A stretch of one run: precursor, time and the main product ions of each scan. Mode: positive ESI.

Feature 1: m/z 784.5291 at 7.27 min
107.077 = 22, 121.048 = 21, 121.075 = 23, 122.096 = 100, 123.089 = 23, 124.087 = 20, 172.115 = 21, 176.141 = 18, 249.136 = 21, 255.157 = 19, 266.129 = 23, 292.262 = 18, 315.194 = 18, 316.209 = 19, 321.194 = 18, 360.314 = 22, 380.919 = 23, 390.473 = 18, 439.199 = 22, 459.300 = 20, 495.232 = 19, 503.317 = 21, 537.378 = 19, 551.328 = 21, 648.682 = 21, 658.068 = 19, 685.439 = 53, 712.251 = 17

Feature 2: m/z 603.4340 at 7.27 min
100.963 = 19, 109.098 = 15, 182.777 = 13, 183.979 = 17, 184.885 = 12, 221.137 = 14, 261.085 = 14, 286.817 = 16, 293.155 = 15, 346.793 = 13, 369.714 = 18, 387.332 = 14, 400.256 = 13, 423.045 = 13, 445.201 = 13, 450.221 = 15, 457.059 = 12, 466.258 = 16, 482.356 = 15, 483.135 = 14, 516.427 = 17, 517.313 = 14, 517.372 = 14, 537.407 = 14, 563.422 = 25, 579.427 = 12, 601.474 = 22, 603.438 = 100

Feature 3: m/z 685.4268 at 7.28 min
209.013 = 1, 233.177 = 1, 301.881 = 1, 309.110 = 1, 345.253 = 1, 385.142 = 1, 414.780 = 1, 441.212 = 2, 456.846 = 1, 491.999 = 1, 496.250 = 1, 497.275 = 1, 537.664 = 1, 545.738 = 1, 554.871 = 1, 607.397 = 1, 609.420 = 1, 629.292 = 1, 636.738 = 1, 645.507 = 1, 647.435 = 1, 652.184 = 1, 674.834 = 1, 678.624 = 1, 680.938 = 1, 682.794 = 1, 683.412 = 1, 685.434 = 100

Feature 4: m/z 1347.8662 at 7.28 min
366.259 = 2, 553.322 = 3, 629.966 = 2, 664.452 = 3, 685.432 = 100, 686.437 = 47, 687.437 = 13, 687.520 = 2, 688.451 = 3, 689.443 = 2

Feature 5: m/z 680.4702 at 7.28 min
105.074 = 13, 327.072 = 38, 328.077 = 17, 349.296 = 14, 383.137 = 45, 383.265 = 14, 384.137 = 35, 439.202 = 56, 440.206 = 37, 441.202 = 16, 441.234 = 18, 477.886 = 16, 495.121 = 13, 495.266 = 96, 495.330 = 16, 496.263 = 44, 497.278 = 15, 551.327 = 100, 552.330 = 37, 553.332 = 14, 606.151 = 16, 607.389 = 44, 608.394 = 51, 609.409 = 18, 662.861 = 14, 663.451 = 25, 664.452 = 23, 680.464 = 17

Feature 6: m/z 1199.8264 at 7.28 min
269.782 = 6, 292.855 = 6, 319.047 = 5, 345.194 = 6, 350.212 = 5, 483.415 = 6, 483.507 = 7, 496.113 = 6, 507.196 = 5, 515.784 = 5, 536.370 = 6, 537.110 = 5, 537.392 = 100, 537.534 = 6, 538.399 = 64, 539.397 = 11, 540.385 = 14, 547.637 = 5, 558.303 = 5, 595.093 = 5, 595.758 = 5, 599.573 = 5, 685.433 = 43, 686.430 = 15, 687.430 = 5, 687.480 = 5, 707.451 = 5, 1173.302 = 5

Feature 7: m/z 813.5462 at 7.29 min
47.048 = 21, 136.095 = 17, 147.097 = 18, 149.112 = 16, 150.126 = 30, 152.072 = 16, 154.096 = 22, 158.960 = 14, 211.058 = 16, 248.160 = 13, 282.823 = 14, 299.049 = 15, 336.825 = 23, 427.379 = 15, 429.225 = 16, 431.289 = 16, 441.170 = 22, 483.266 = 17, 487.084 = 17, 537.376 = 27, 537.416 = 20, 538.388 = 15, 538.804 = 16, 682.243 = 17, 685.438 = 25, 758.753 = 18, 810.915 = 19, 813.556 = 100

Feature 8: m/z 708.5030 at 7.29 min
110.887 = 30, 129.989 = 37, 155.072 = 30, 199.962 = 28, 237.157 = 30, 246.076 = 38, 260.047 = 30, 261.120 = 24, 276.065 = 35, 289.096 = 32, 308.184 = 28, 439.205 = 53, 440.206 = 48, 441.250 = 25, 495.260 = 100, 496.263 = 50, 551.322 = 75, 552.298 = 25, 552.338 = 56, 552.492 = 35, 567.331 = 24, 571.297 = 26, 607.388 = 40, 608.392 = 26, 680.902 = 27, 688.480 = 29, 705.477 = 48, 706.474 = 39

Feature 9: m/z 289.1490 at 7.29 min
106.063 = 18, 122.113 = 25, 146.957 = 18, 148.132 = 26, 155.067 = 26, 165.800 = 28, 172.107 = 26, 174.086 = 33, 174.123 = 28, 179.872 = 35, 189.153 = 30, 191.120 = 21, 198.995 = 28, 202.118 = 23, 217.177 = 25, 226.128 = 20, 240.920 = 28, 243.153 = 22, 245.172 = 21, 257.176 = 25, 258.183 = 38, 260.099 = 20, 263.164 = 25, 272.101 = 25, 272.200 = 69, 273.204 = 100, 274.213 = 30, 286.210 = 25

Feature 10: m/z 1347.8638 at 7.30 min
551.320 = 3, 663.460 = 3, 664.458 = 2, 685.434 = 100, 686.437 = 60, 687.441 = 12, 688.440 = 3

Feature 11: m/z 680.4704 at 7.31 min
129.008 = 8, 135.006 = 7, 251.033 = 10, 293.138 = 7, 327.079 = 11, 363.182 = 12, 364.179 = 7, 365.715 = 9, 383.138 = 42, 383.975 = 7, 384.144 = 23, 438.433 = 7, 439.204 = 75, 440.203 = 14, 440.281 = 8, 441.208 = 10, 495.266 = 100, 496.267 = 29, 551.327 = 59, 552.329 = 21, 607.390 = 46, 608.396 = 20, 609.380 = 12, 663.456 = 7, 664.454 = 20, 677.421 = 9, 677.487 = 11, 678.420 = 9

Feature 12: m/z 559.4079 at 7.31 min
126.971 = 56, 137.131 = 56, 150.064 = 60, 189.158 = 51, 205.118 = 59, 245.137 = 66, 268.169 = 63, 281.012 = 69, 291.817 = 49, 297.180 = 50, 301.216 = 99, 302.208 = 47, 307.178 = 64, 310.330 = 51, 313.187 = 60, 389.196 = 49, 431.232 = 64, 439.304 = 61, 472.411 = 100, 502.371 = 56, 511.189 = 73, 515.482 = 53, 517.323 = 57, 519.308 = 56, 521.346 = 57, 538.523 = 56, 549.399 = 59, 556.589 = 53

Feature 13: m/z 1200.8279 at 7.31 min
193.088 = 3, 240.998 = 3, 251.817 = 3, 269.086 = 3, 290.201 = 3, 315.268 = 3, 318.706 = 3, 380.116 = 4, 452.293 = 3, 463.173 = 3, 479.912 = 4, 513.360 = 3, 526.175 = 3, 532.682 = 3, 537.394 = 100, 537.503 = 3, 537.581 = 3, 538.396 = 32, 539.399 = 16, 540.398 = 5, 680.643 = 3, 685.438 = 45, 686.438 = 11, 687.438 = 4, 702.369 = 3, 706.426 = 3, 840.570 = 3, 1197.782 = 3

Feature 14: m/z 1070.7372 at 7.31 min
109.046 = 15, 144.813 = 18, 165.121 = 15, 192.134 = 17, 221.172 = 17, 222.185 = 25, 250.176 = 41, 251.160 = 16, 252.174 = 17, 266.173 = 30, 339.178 = 20, 391.291 = 16, 404.296 = 16, 405.329 = 15, 408.305 = 17, 413.330 = 16, 421.165 = 17, 537.384 = 37, 538.407 = 32, 540.377 = 15, 553.260 = 16, 553.353 = 18, 582.878 = 17, 671.380 = 15, 684.460 = 20, 685.436 = 100, 686.430 = 42, 687.458 = 16

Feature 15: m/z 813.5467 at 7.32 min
54.980 = 28, 135.110 = 39, 148.139 = 30, 149.102 = 31, 150.128 = 100, 151.029 = 37, 154.098 = 26, 172.787 = 24, 222.982 = 29, 317.183 = 23, 385.166 = 29, 458.022 = 22, 537.387 = 28, 545.967 = 32, 546.381 = 45, 549.455 = 24, 562.833 = 34, 569.363 = 36, 578.279 = 39, 595.376 = 25, 615.158 = 27, 662.406 = 26, 669.319 = 25, 677.500 = 34, 685.549 = 29, 754.462 = 26, 810.003 = 23, 810.508 = 25

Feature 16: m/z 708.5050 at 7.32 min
184.893 = 38, 219.058 = 34, 344.071 = 35, 371.259 = 28, 383.140 = 33, 384.139 = 29, 403.316 = 33, 421.218 = 28, 439.199 = 58, 440.214 = 28, 495.270 = 84, 496.270 = 72, 497.272 = 32, 551.328 = 43, 553.325 = 35, 562.365 = 35, 607.397 = 75, 608.402 = 100, 661.443 = 37, 663.450 = 43, 664.469 = 31, 670.478 = 35, 683.445 = 32, 692.435 = 35, 705.478 = 53, 705.503 = 40, 706.315 = 28, 706.950 = 33

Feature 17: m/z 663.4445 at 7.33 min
147.117 = 3, 148.119 = 3, 251.048 = 10, 307.107 = 9, 308.108 = 4, 327.077 = 29, 328.079 = 11, 329.084 = 3, 363.166 = 3, 382.959 = 2, 383.140 = 83, 384.144 = 19, 385.148 = 6, 388.995 = 2, 439.203 = 77, 440.204 = 35, 441.210 = 3, 495.263 = 100, 496.270 = 29, 497.272 = 9, 551.328 = 59, 552.326 = 19, 553.336 = 3, 607.388 = 16, 608.388 = 8, 609.401 = 3, 661.444 = 5, 663.452 = 5

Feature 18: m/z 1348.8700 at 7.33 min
685.434 = 100, 686.435 = 44, 687.440 = 12

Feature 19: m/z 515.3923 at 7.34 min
69.895 = 11, 97.097 = 10, 115.027 = 25, 115.080 = 12, 117.014 = 12, 133.027 = 11, 143.018 = 21, 144.016 = 11, 149.139 = 13, 149.981 = 9, 168.040 = 11, 187.127 = 9, 195.997 = 15, 199.209 = 11, 201.200 = 12, 219.191 = 14, 224.870 = 11, 257.246 = 18, 261.262 = 10, 275.255 = 10, 283.262 = 10, 301.214 = 11, 306.157 = 10, 320.780 = 10, 384.787 = 10, 457.217 = 10, 513.389 = 11, 515.394 = 100

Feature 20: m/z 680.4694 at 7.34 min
147.121 = 10, 175.028 = 10, 190.161 = 10, 251.041 = 14, 251.094 = 10, 287.802 = 13, 327.073 = 19, 336.190 = 12, 374.287 = 11, 383.144 = 27, 384.146 = 15, 434.262 = 13, 439.201 = 100, 440.202 = 24, 495.268 = 87, 496.273 = 58, 497.268 = 21, 525.353 = 11, 551.327 = 74, 552.336 = 33, 553.320 = 13, 584.229 = 11, 607.394 = 67, 608.397 = 29, 663.448 = 39, 664.462 = 12, 677.438 = 15, 677.492 = 11

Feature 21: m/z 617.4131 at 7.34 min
129.987 = 23, 192.052 = 19, 213.948 = 16, 216.192 = 19, 220.170 = 14, 221.134 = 14, 240.961 = 17, 255.106 = 22, 297.239 = 19, 315.120 = 12, 329.256 = 18, 333.270 = 22, 356.208 = 17, 385.255 = 16, 420.205 = 17, 483.209 = 15, 550.104 = 12, 555.842 = 14, 567.351 = 16, 571.430 = 17, 573.426 = 12, 577.919 = 15, 583.392 = 14, 613.293 = 15, 614.343 = 13, 615.335 = 17, 615.463 = 15, 617.414 = 100

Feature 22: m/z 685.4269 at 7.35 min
440.208 = 1, 441.204 = 1, 496.266 = 1, 532.007 = 1, 552.323 = 1, 685.435 = 100

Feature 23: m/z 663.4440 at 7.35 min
244.126 = 3, 251.042 = 4, 275.163 = 3, 307.109 = 5, 327.076 = 22, 328.080 = 8, 350.700 = 3, 361.135 = 3, 383.140 = 41, 384.144 = 21, 439.201 = 66, 439.914 = 3, 440.202 = 14, 441.203 = 4, 451.003 = 3, 474.958 = 3, 495.265 = 100, 496.265 = 34, 497.271 = 7, 551.326 = 47, 552.327 = 22, 553.323 = 6, 554.802 = 3, 563.380 = 3, 607.390 = 13, 608.394 = 11, 661.460 = 4, 663.438 = 3

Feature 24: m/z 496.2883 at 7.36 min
54.000 = 6, 121.013 = 7, 136.926 = 8, 149.025 = 7, 158.960 = 6, 166.087 = 7, 172.070 = 6, 179.837 = 5, 184.890 = 6, 201.869 = 8, 215.099 = 5, 233.803 = 7, 263.167 = 9, 301.211 = 7, 311.913 = 5, 312.162 = 7, 341.208 = 6, 361.778 = 6, 366.168 = 6, 378.159 = 8, 434.366 = 6, 471.015 = 7, 473.870 = 5, 493.236 = 11, 493.316 = 7, 494.280 = 8, 494.313 = 7, 496.295 = 100

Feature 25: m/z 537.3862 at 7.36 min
99.022 = 27, 133.972 = 25, 145.057 = 23, 162.105 = 26, 216.883 = 27, 220.102 = 19, 226.988 = 25, 235.239 = 26, 283.292 = 33, 311.263 = 32, 319.673 = 20, 355.228 = 19, 378.132 = 23, 381.790 = 23, 444.777 = 32, 475.314 = 28, 477.921 = 27, 481.863 = 28, 496.185 = 26, 496.299 = 100, 496.548 = 20, 497.295 = 99, 497.382 = 23, 498.291 = 37, 499.422 = 23, 502.500 = 19, 534.489 = 21, 535.382 = 22

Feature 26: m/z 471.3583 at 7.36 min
61.944 = 25, 96.983 = 21, 147.114 = 17, 174.031 = 20, 174.783 = 21, 185.890 = 16, 186.094 = 20, 198.045 = 14, 209.105 = 16, 210.093 = 22, 227.042 = 25, 233.036 = 17, 236.939 = 16, 242.986 = 18, 250.065 = 46, 254.109 = 20, 282.278 = 20, 286.793 = 16, 297.032 = 19, 306.039 = 17, 306.125 = 25, 361.161 = 20, 362.186 = 61, 363.183 = 31, 418.248 = 28, 458.281 = 22, 469.245 = 17, 471.364 = 100

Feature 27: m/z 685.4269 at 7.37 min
440.208 = 1, 441.209 = 1, 609.384 = 1, 683.392 = 1, 685.436 = 100

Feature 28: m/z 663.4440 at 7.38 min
147.119 = 4, 251.049 = 4, 307.110 = 3, 314.005 = 2, 327.076 = 20, 328.079 = 3, 363.171 = 2, 364.169 = 3, 383.138 = 39, 384.065 = 3, 384.145 = 9, 385.151 = 2, 439.201 = 39, 440.207 = 16, 441.206 = 5, 495.265 = 100, 496.268 = 25, 497.268 = 6, 551.326 = 31, 552.327 = 15, 553.327 = 4, 607.395 = 10, 608.393 = 8, 661.451 = 2, 663.454 = 3

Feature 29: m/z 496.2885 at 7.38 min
154.970 = 14, 158.968 = 12, 201.000 = 6, 232.027 = 8, 243.104 = 10, 260.950 = 12, 286.800 = 14, 288.796 = 10, 298.760 = 8, 305.096 = 11, 323.700 = 12, 326.107 = 10, 328.076 = 13, 399.782 = 8, 414.156 = 11, 449.302 = 14, 477.330 = 7, 486.198 = 12, 489.385 = 5, 491.850 = 7, 491.942 = 3, 491.991 = 6, 493.299 = 11, 493.807 = 13, 494.294 = 17, 496.293 = 100

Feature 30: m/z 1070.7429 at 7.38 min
94.029 = 5, 164.104 = 5, 178.115 = 10, 184.223 = 5, 221.175 = 30, 222.177 = 13, 223.071 = 6, 236.169 = 14, 248.158 = 9, 249.168 = 6, 250.092 = 5, 250.178 = 32, 251.178 = 5, 253.177 = 5, 266.174 = 7, 358.349 = 5, 362.290 = 9, 363.294 = 5, 406.344 = 6, 413.268 = 7, 467.303 = 6, 587.708 = 5, 683.404 = 5, 685.433 = 100, 686.439 = 70, 687.192 = 5, 687.434 = 24, 688.448 = 9

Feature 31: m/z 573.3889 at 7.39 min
156.077 = 13, 160.111 = 24, 175.954 = 26, 182.960 = 14, 203.031 = 20, 223.029 = 20, 321.230 = 24, 327.788 = 13, 341.194 = 15, 344.784 = 17, 347.792 = 21, 356.336 = 13, 365.099 = 16, 375.266 = 17, 389.133 = 25, 438.804 = 13, 457.289 = 18, 483.770 = 14, 496.425 = 15, 527.367 = 14, 530.365 = 16, 533.376 = 17, 535.428 = 11, 545.135 = 17, 569.871 = 17, 570.551 = 15, 571.416 = 17, 573.395 = 100

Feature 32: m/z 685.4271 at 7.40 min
439.195 = 1, 440.208 = 1, 497.273 = 1, 498.268 = 1, 552.335 = 1, 683.431 = 1, 685.435 = 100

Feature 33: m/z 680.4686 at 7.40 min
58.946 = 5, 221.175 = 6, 236.181 = 6, 251.049 = 11, 307.108 = 6, 327.075 = 14, 329.812 = 6, 383.138 = 37, 384.139 = 21, 439.203 = 62, 440.207 = 15, 462.496 = 5, 495.265 = 100, 496.265 = 46, 497.265 = 15, 538.454 = 5, 551.195 = 7, 551.325 = 67, 552.333 = 36, 553.336 = 12, 607.389 = 63, 608.394 = 26, 609.391 = 12, 663.454 = 17, 664.452 = 10, 677.405 = 5, 678.436 = 5, 680.469 = 5

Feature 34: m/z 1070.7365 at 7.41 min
163.132 = 20, 178.122 = 19, 206.152 = 16, 207.169 = 18, 221.176 = 28, 224.873 = 18, 236.168 = 25, 248.172 = 17, 250.178 = 65, 251.178 = 17, 266.174 = 25, 356.832 = 16, 362.299 = 27, 363.306 = 16, 397.985 = 17, 405.121 = 18, 405.286 = 26, 408.324 = 18, 408.404 = 17, 410.462 = 18, 411.300 = 16, 528.762 = 16, 613.884 = 21, 685.433 = 98, 686.443 = 100, 687.441 = 46, 688.445 = 16, 770.703 = 17

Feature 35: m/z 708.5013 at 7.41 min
152.065 = 16, 169.195 = 19, 263.157 = 16, 306.042 = 15, 312.331 = 19, 327.074 = 15, 363.161 = 16, 383.138 = 35, 384.154 = 28, 439.198 = 60, 440.214 = 27, 441.219 = 18, 441.309 = 14, 442.899 = 15, 471.421 = 15, 495.266 = 100, 495.671 = 18, 496.270 = 24, 551.328 = 74, 551.678 = 17, 607.393 = 71, 608.405 = 42, 609.412 = 22, 661.443 = 14, 663.461 = 24, 664.457 = 17, 705.469 = 31, 706.495 = 24

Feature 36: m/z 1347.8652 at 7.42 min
685.434 = 100, 686.436 = 42, 687.439 = 11, 688.443 = 2

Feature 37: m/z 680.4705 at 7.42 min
131.080 = 4, 145.186 = 5, 147.111 = 5, 307.105 = 12, 308.113 = 7, 327.080 = 7, 328.078 = 5, 383.142 = 51, 384.139 = 5, 439.202 = 57, 440.203 = 25, 441.184 = 4, 441.218 = 4, 459.671 = 5, 495.263 = 100, 496.267 = 41, 497.277 = 11, 551.325 = 76, 552.334 = 29, 553.332 = 6, 607.389 = 52, 608.395 = 19, 609.387 = 5, 663.447 = 10, 664.455 = 9, 678.426 = 5, 678.475 = 4, 680.463 = 5

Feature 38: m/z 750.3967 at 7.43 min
211.026 = 10, 243.131 = 10, 402.197 = 10, 457.254 = 10, 536.441 = 9, 597.547 = 11, 607.391 = 12, 631.415 = 15, 637.280 = 14, 645.815 = 10, 655.323 = 12, 678.300 = 10, 678.330 = 10, 685.328 = 11, 685.436 = 29, 686.432 = 14, 689.733 = 11, 691.930 = 9, 693.349 = 31, 694.348 = 17, 695.346 = 19, 696.347 = 9, 696.918 = 11, 709.378 = 100, 710.384 = 92, 711.373 = 65, 712.373 = 21, 713.366 = 11

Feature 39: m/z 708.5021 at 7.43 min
115.078 = 20, 161.125 = 18, 179.122 = 19, 307.101 = 30, 327.080 = 22, 340.969 = 16, 383.222 = 17, 385.806 = 17, 439.205 = 41, 440.194 = 43, 441.226 = 29, 493.439 = 17, 495.262 = 95, 496.277 = 23, 497.268 = 18, 551.324 = 100, 552.320 = 53, 552.355 = 38, 556.611 = 16, 607.391 = 52, 608.347 = 16, 608.382 = 22, 609.396 = 27, 663.446 = 23, 683.948 = 21, 705.512 = 16, 706.452 = 16, 706.969 = 27

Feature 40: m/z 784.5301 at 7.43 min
55.084 = 7, 83.913 = 9, 107.074 = 15, 108.075 = 7, 116.103 = 7, 117.012 = 7, 118.082 = 7, 121.075 = 7, 122.096 = 100, 123.097 = 17, 124.085 = 15, 124.105 = 9, 265.964 = 7, 383.133 = 7, 389.250 = 7, 440.213 = 7, 452.300 = 15, 452.803 = 7, 495.255 = 17, 516.629 = 7, 551.328 = 20, 607.399 = 13, 608.358 = 7, 608.401 = 8, 663.457 = 10, 685.440 = 15, 686.431 = 10, 741.358 = 9

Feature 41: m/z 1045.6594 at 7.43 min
123.120 = 9, 145.969 = 8, 193.120 = 8, 215.035 = 6, 294.922 = 7, 325.165 = 7, 351.132 = 7, 360.356 = 6, 369.810 = 7, 378.228 = 6, 379.320 = 6, 381.228 = 7, 383.086 = 7, 383.221 = 100, 383.310 = 21, 384.225 = 23, 385.218 = 17, 495.258 = 8, 525.786 = 6, 551.317 = 10, 551.348 = 10, 603.194 = 6, 684.094 = 6, 685.434 = 96, 685.521 = 6, 686.434 = 39, 687.445 = 9, 691.920 = 6

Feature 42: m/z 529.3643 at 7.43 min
125.122 = 14, 171.001 = 23, 181.053 = 18, 181.981 = 21, 185.895 = 20, 186.096 = 18, 188.133 = 13, 196.814 = 18, 200.151 = 20, 217.191 = 20, 287.143 = 22, 330.159 = 13, 351.181 = 23, 354.755 = 16, 355.292 = 18, 372.294 = 13, 381.230 = 23, 395.907 = 20, 420.809 = 14, 448.010 = 20, 482.382 = 14, 483.362 = 56, 513.269 = 17, 514.393 = 18, 524.390 = 15, 526.530 = 18, 527.526 = 17, 529.370 = 100

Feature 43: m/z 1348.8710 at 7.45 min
685.434 = 100, 686.436 = 39, 687.439 = 11, 688.447 = 2

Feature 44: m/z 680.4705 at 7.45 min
119.088 = 4, 189.166 = 4, 307.109 = 4, 327.077 = 18, 329.082 = 6, 363.184 = 6, 369.679 = 4, 383.140 = 25, 384.141 = 6, 413.860 = 4, 439.202 = 81, 440.206 = 33, 441.203 = 10, 484.526 = 4, 494.877 = 4, 495.263 = 85, 496.267 = 35, 497.271 = 11, 543.828 = 4, 551.327 = 100, 552.330 = 27, 553.327 = 9, 607.389 = 45, 608.392 = 26, 609.396 = 4, 663.448 = 9, 664.447 = 7, 665.456 = 4

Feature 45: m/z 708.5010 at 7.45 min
231.163 = 22, 279.978 = 27, 301.024 = 22, 327.077 = 29, 352.211 = 26, 380.228 = 30, 383.137 = 72, 439.003 = 26, 439.203 = 100, 440.200 = 31, 451.171 = 25, 495.263 = 90, 496.257 = 42, 497.270 = 23, 546.189 = 27, 551.327 = 61, 552.324 = 70, 553.352 = 31, 606.376 = 23, 607.381 = 51, 609.428 = 24, 610.790 = 22, 663.446 = 58, 664.455 = 23, 670.469 = 24, 687.466 = 46, 689.399 = 25, 706.472 = 23

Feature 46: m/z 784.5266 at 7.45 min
86.902 = 6, 90.914 = 7, 106.067 = 6, 107.074 = 18, 121.072 = 7, 122.097 = 100, 123.093 = 22, 124.089 = 24, 249.114 = 6, 343.864 = 6, 360.854 = 6, 372.221 = 6, 415.217 = 7, 452.798 = 6, 476.008 = 6, 495.149 = 6, 495.265 = 13, 551.318 = 7, 560.190 = 6, 579.403 = 6, 607.398 = 10, 663.455 = 5, 664.446 = 6, 685.423 = 16, 699.985 = 6, 745.059 = 7, 770.508 = 5, 782.555 = 5

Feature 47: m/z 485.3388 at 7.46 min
142.998 = 13, 159.070 = 17, 184.098 = 10, 207.866 = 12, 226.757 = 10, 227.198 = 16, 230.195 = 11, 249.180 = 13, 251.131 = 13, 260.092 = 11, 260.914 = 10, 305.158 = 8, 318.787 = 12, 325.047 = 9, 343.207 = 16, 347.817 = 9, 350.245 = 13, 377.748 = 15, 404.155 = 9, 425.899 = 11, 439.332 = 18, 440.334 = 14, 470.362 = 9, 478.726 = 19, 482.977 = 19, 485.342 = 100

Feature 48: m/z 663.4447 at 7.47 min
147.116 = 5, 148.122 = 2, 251.047 = 13, 252.045 = 2, 307.110 = 5, 327.077 = 47, 328.082 = 12, 363.169 = 5, 383.141 = 82, 384.143 = 24, 385.141 = 4, 439.203 = 100, 440.207 = 28, 441.209 = 5, 495.266 = 96, 496.267 = 42, 497.269 = 8, 551.326 = 50, 552.331 = 29, 607.392 = 16, 608.392 = 9, 609.402 = 3

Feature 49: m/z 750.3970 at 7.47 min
207.092 = 11, 277.069 = 8, 287.154 = 12, 297.091 = 9, 301.211 = 9, 334.070 = 8, 367.228 = 8, 434.126 = 11, 477.291 = 9, 487.191 = 10, 548.658 = 9, 558.403 = 9, 591.351 = 8, 647.416 = 19, 653.302 = 17, 654.306 = 13, 685.435 = 56, 686.432 = 16, 686.581 = 8, 693.348 = 35, 694.351 = 28, 695.359 = 15, 707.554 = 9, 709.377 = 100, 710.373 = 44, 711.373 = 66, 712.388 = 37, 720.393 = 12

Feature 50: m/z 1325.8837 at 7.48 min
184.974 = 6, 209.909 = 6, 264.078 = 8, 376.871 = 8, 383.143 = 11, 402.134 = 7, 417.371 = 9, 418.766 = 6, 439.201 = 16, 480.108 = 7, 495.265 = 100, 496.264 = 43, 497.269 = 8, 511.824 = 6, 540.030 = 6, 551.326 = 71, 552.331 = 21, 553.335 = 10, 607.385 = 58, 608.394 = 27, 609.398 = 11, 624.165 = 8, 663.453 = 100, 664.451 = 47, 665.454 = 12, 665.560 = 6, 686.442 = 8, 689.661 = 6

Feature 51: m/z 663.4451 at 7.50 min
147.118 = 3, 251.046 = 6, 327.078 = 25, 328.084 = 4, 363.171 = 3, 383.140 = 50, 384.145 = 10, 439.203 = 66, 440.207 = 16, 441.206 = 4, 495.265 = 100, 496.270 = 35, 497.267 = 4, 551.328 = 48, 552.330 = 18, 553.332 = 3, 607.391 = 15, 608.391 = 8

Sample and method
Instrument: maXis
Study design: A library of known pharmacologically active compounds was pooled by plate row and analysed by LC-MS/MS to build reference spectra for a spectral library. Each run holds a pool of compounds from one library stock plate, with no biological comparison.
Dose: 10 µM
Run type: standard
Extract: methanol
Data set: NIH Pharmacologically Active Library
MassIVE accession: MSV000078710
